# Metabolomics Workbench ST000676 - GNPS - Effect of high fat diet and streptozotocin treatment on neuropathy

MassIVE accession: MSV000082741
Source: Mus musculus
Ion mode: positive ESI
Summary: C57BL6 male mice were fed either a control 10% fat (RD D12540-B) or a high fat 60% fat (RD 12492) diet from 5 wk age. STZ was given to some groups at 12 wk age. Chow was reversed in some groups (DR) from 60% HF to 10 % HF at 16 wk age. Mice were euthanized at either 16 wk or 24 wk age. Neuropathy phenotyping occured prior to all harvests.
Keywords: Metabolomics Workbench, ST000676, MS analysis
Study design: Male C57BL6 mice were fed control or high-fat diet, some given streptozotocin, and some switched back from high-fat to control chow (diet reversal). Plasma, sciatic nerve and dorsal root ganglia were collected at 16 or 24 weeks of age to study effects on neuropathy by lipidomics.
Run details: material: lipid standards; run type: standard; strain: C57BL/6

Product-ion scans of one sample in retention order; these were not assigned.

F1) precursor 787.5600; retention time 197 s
787.556 100
443.267 63
727.536 29
309.210 12
653.500 6
383.242 6
401.257 4
635.485 4
475.298 1
425.264 1
327.224 1
785.042 1

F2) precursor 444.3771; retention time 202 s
444.378 100
59.062 31
427.376 9
384.243 8
185.118 7
309.206 7
427.300 7
302.146 7
310.219 6
310.204 5
409.328 5
409.363 4
427.340 4
324.232 4
323.969 3
301.141 3
427.258 3
384.264 2

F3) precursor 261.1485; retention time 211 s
98.975 100
159.033 35
140.002 33
160.036 32
160.003 32
140.961 30
201.028 26
99.980 24
200.061 23
158.998 20
141.005 14
201.035 9
220.050 7
201.061 7
243.017 6
141.038 5
219.138 4
184.895 3

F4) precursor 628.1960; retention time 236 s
371.102 100
628.193 90
355.069 85
445.120 28
223.064 21
281.051 17
341.018 15
266.999 15
429.089 14
593.158 8
297.083 7
611.167 6
207.031 5
241.075 4
389.114 3
73.048 2
149.044 1

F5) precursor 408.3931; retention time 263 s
149.023 100
391.284 67
167.033 15
279.158 10
261.149 4
113.132 3
408.396 3
71.087 3
57.072 1
121.029 1

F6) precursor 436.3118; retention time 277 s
391.283 100
149.023 78
376.287 15
279.158 15
167.034 15
419.314 11
377.126 10
261.148 5
113.133 3
261.044 3
71.087 3
374.276 2
57.073 1
395.096 1
217.055 1
275.169 1

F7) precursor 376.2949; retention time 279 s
341.308 100
376.300 86
359.316 71
256.961 33
267.269 20
341.191 18
316.006 14
285.282 13
255.969 10
341.236 8
315.938 7
359.206 7
341.255 7
256.978 7
95.085 6
97.074 6
109.102 5
281.178 5

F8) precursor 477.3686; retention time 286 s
477.369 100
59.063 39
460.277 8
391.291 5
301.141 4
416.991 3
149.026 3
372.948 3
356.956 2
86.073 2
398.883 1
88.110 1
336.917 1
312.920 1
310.249 1
298.921 1
416.875 1
393.001 1

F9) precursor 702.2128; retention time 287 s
702.213 100
371.101 50
355.069 48
445.120 36
429.088 34
341.017 20
281.051 13
667.175 12
223.063 11
297.082 8
266.998 7
519.138 3
685.189 3
315.091 3
207.032 2
651.142 2
463.132 2
503.105 1

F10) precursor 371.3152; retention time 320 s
371.320 100
268.978 89
59.062 50
129.054 33
166.950 29
259.189 17
266.983 16
354.213 16
354.353 12
101.061 11
147.064 10
354.279 10
310.925 9
330.247 9
111.042 9
353.316 8
241.184 8
88.115 7

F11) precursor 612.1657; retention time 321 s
612.160 100
281.051 72
355.070 71
297.082 41
595.134 24
223.064 20
207.031 10
299.061 8
373.081 7
267.003 7
371.108 4
567.901 3
505.912 2
487.060 2
595.172 2
356.063 2
326.971 2
471.949 2

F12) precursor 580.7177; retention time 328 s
302.144 100
301.141 79
580.718 31
88.111 13
563.480 13
563.575 5
301.174 3

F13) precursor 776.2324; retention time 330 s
776.232 100
371.099 36
355.069 28
445.119 20
429.086 17
741.195 15
281.051 12
503.108 12
341.018 10
297.081 5
223.063 5
519.135 4
266.998 4
389.109 3
415.037 2
207.032 1
221.083 1
725.162 1

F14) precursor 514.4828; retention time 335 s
514.481 100
88.112 42
413.265 26
497.343 6
413.243 5
497.379 4
219.181 3

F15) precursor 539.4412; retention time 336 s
539.445 100
261.114 51
88.113 41
453.253 24
495.296 20
522.133 16
481.231 15
479.190 15
479.254 15
59.062 14
506.105 12
261.103 9
495.316 8
453.273 7
105.027 7
281.045 6
223.063 5

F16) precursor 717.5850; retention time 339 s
717.588 100
184.073 30

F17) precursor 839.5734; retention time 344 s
579.535 100
839.576 23
822.550 14
449.361 2

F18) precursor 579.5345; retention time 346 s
301.141 100
579.532 76

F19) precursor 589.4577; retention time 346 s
589.460 100
59.063 7

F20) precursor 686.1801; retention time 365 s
686.182 100
355.069 70
371.101 64
281.051 16
429.090 10
391.283 9
223.063 9
266.998 8
297.082 8
373.082 5
207.031 3
279.159 3
669.147 3
341.017 3
149.024 2
447.103 1

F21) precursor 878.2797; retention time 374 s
878.281 100
818.468 20
731.442 14
547.202 10
548.216 7
817.467 6
796.522 6
579.533 6
818.515 4
847.998 3
739.601 3
548.182 3
848.481 2
739.546 2
579.567 2
294.960 2
740.565 2
556.517 1

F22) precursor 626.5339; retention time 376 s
626.537 100
609.508 99
309.242 47
327.253 40
295.228 39
277.218 27
591.497 6
371.094 4
197.151 3
291.231 3
219.179 2
199.130 2
161.133 2
355.064 2
241.200 2
185.114 2
217.142 2
183.134 2

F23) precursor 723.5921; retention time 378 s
723.599 100
664.523 20
540.536 10
510.515 2
516.515 1
186.080 1
534.528 1
608.554 1
717.582 1
663.443 1

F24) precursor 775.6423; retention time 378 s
717.590 100
775.642 18
184.073 18
699.576 1

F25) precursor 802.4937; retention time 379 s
802.493 100
715.454 28
532.240 16
445.203 10
772.522 6
717.606 6
658.443 3
474.250 3
223.973 2
579.539 1
184.071 1
717.575 1
742.562 1
455.336 1
772.500 1
742.587 1
739.559 1

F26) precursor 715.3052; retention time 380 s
184.082 100
463.286 32

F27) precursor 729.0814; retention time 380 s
717.590 100
718.594 99
729.076 65
184.073 61
681.493 37
556.513 32
680.507 29
718.632 25
680.486 22
557.504 15
699.572 15
516.526 14
712.538 5
680.545 4
681.520 3
534.532 2

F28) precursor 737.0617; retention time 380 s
737.062 100
707.521 11
534.524 6
470.314 3
516.520 2
517.529 2
707.540 2
535.510 2
534.507 1
535.528 1
469.817 1
294.283 1
579.526 1

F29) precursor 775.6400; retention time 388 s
717.588 100
184.073 20
775.642 16
715.459 4
715.437 3
715.294 1

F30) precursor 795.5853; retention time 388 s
579.534 100
778.560 20
795.586 16
